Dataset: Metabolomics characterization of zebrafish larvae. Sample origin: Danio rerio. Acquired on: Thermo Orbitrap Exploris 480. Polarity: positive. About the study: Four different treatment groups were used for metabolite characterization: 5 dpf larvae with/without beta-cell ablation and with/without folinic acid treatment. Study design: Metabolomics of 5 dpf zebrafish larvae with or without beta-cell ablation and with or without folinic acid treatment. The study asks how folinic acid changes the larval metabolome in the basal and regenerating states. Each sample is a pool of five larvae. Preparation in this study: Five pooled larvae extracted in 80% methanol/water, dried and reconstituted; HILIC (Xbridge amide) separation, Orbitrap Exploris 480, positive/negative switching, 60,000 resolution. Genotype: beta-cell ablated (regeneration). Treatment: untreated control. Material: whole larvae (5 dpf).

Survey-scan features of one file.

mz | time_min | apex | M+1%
318.105 | 7.30 | 3.3e5 | -
326.207 | 7.30 | 2.9e5 | 23
641.224 | 7.30 | 2.3e5 | -
174.124 | 7.30 | 2.0e5 | -
168.036 | 7.30 | 1.9e5 | -
327.106 | 7.30 | 1.9e5 | -
269.161 | 7.30 | 1.8e5 | -
303.092 | 7.30 | 1.7e5 | -
359.072 | 7.30 | 1.6e5 | -
268.104 | 7.30 | 1.6e5 | -
79.024 | 7.30 | 1.5e5 | -
349.055 | 7.30 | 1.3e5 | -
640.222 | 7.30 | 9.9e4 | -
362.073 | 7.30 | 8.6e4 | -
294.155 | 7.30 | 7.0e4 | -
143.081 | 7.31 | 3.1e5 | -
322.107 | 7.31 | 2.8e5 | -
212.114 | 7.31 | 2.4e5 | -
432.209 | 7.31 | 1.8e5 | -
80.280 | 7.31 | 1.5e5 | -
177.087 | 7.31 | 1.4e5 | -
326.108 | 7.31 | 1.0e5 | -
123.055 | 7.31 | 1.0e5 | -
80.278 | 7.31 | 8.9e4 | -
743.188 | 7.32 | 6.3e5 | -
519.127 | 7.32 | 5.7e5 | 20
243.080 | 7.32 | 4.8e5 | -
675.284 | 7.32 | 4.5e5 | 37
216.014 | 7.32 | 4.2e5 | -
584.089 | 7.32 | 2.9e5 | -
530.146 | 7.32 | 2.0e5 | -
163.133 | 7.32 | 1.8e5 | -
547.104 | 7.32 | 1.7e5 | -
155.081 | 7.32 | 1.3e5 | -
179.049 | 7.32 | 1.1e5 | -
738.352 | 7.32 | 1.1e5 | -
427.191 | 7.32 | 1.0e5 | -
202.073 | 7.32 | 7.5e4 | -
234.025 | 7.34 | 5.7e5 | -
175.071 | 7.34 | 3.8e5 | -
